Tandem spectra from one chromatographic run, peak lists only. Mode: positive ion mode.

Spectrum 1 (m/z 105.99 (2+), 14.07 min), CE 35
60.78 100
87.90 92
86.88 64
59.51 50
106.23 22
76.77 19

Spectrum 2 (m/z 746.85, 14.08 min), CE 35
494.68 100
522.65 63
495.73 35
523.74 21
493.84 11
492.70 10
520.75 6
270.28 3

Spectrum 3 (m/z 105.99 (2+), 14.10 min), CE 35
59.95 100
90.88 86
60.89 85
87.93 71
106.09 58
78.86 53
113.14 52
63.67 28
72.71 24

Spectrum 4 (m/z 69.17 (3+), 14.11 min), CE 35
68.98 100

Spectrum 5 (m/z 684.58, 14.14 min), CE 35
429.42 100
401.35 87
430.43 14
402.36 12
298.23 7
326.32 6
317.31 4
403.38 4
431.44 3

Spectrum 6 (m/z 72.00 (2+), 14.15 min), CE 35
72.16 100
54.64 16

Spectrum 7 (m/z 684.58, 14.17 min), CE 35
429.41 100
401.32 87
430.40 15
402.43 11
298.32 7
326.33 5
431.45 3

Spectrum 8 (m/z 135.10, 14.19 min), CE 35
88.82 100
85.87 79
117.00 71
72.85 59
115.97 13
106.97 8
86.86 6
92.94 3

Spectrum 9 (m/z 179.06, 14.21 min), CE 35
118.87 100
161.04 49
179.01 35
137.00 26
152.02 20
119.96 19
120.94 14
102.89 13
134.83 11
146.81 8
150.11 8
160.35 7
122.94 7
108.85 6
94.96 6
151.02 5
117.01 4
164.91 4
132.07 3
149.23 3

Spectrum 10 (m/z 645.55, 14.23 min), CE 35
277.20 100
626.90 18
627.85 17
369.36 16
577.24 14
613.81 9
366.41 9
531.45 7
585.83 6
365.32 6
612.14 6
614.81 6
509.10 6
571.70 6
603.73 6
601.21 5
278.29 5
613.05 5
333.47 5
545.60 4
573.75 4
615.65 4
519.27 3
403.49 3
494.71 3
599.98 3
584.75 3
251.46 3

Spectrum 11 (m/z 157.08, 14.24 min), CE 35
114.81 100
139.06 25
101.90 21
127.94 11
125.00 10
110.95 4
96.94 4
138.21 3

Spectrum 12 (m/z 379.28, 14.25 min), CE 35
363.39 100
349.36 79
321.32 52
339.33 46
313.14 44
335.08 30
348.35 29
245.07 27
362.42 24
345.27 21
323.23 18
312.38 16
307.37 16
324.38 14
291.25 12
322.25 12
277.28 11
265.19 11
235.13 11
338.36 10
306.31 10
279.26 10
293.38 10
309.30 10
268.41 9
325.30 9
193.10 9
239.30 9

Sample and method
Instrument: Thermo LTQ XL
Run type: pooled QC
Sample: chromatography: Reversed phase; Agilent Pursuit 5 C18 (150 x 2.1mm, 5um); material: Blood (plasma)
Project: Development of Novel Pancreatic Cancer Diagnostic Biomarkers via Lipidomic Profiling - Untargeted metabolomics in mice plasma
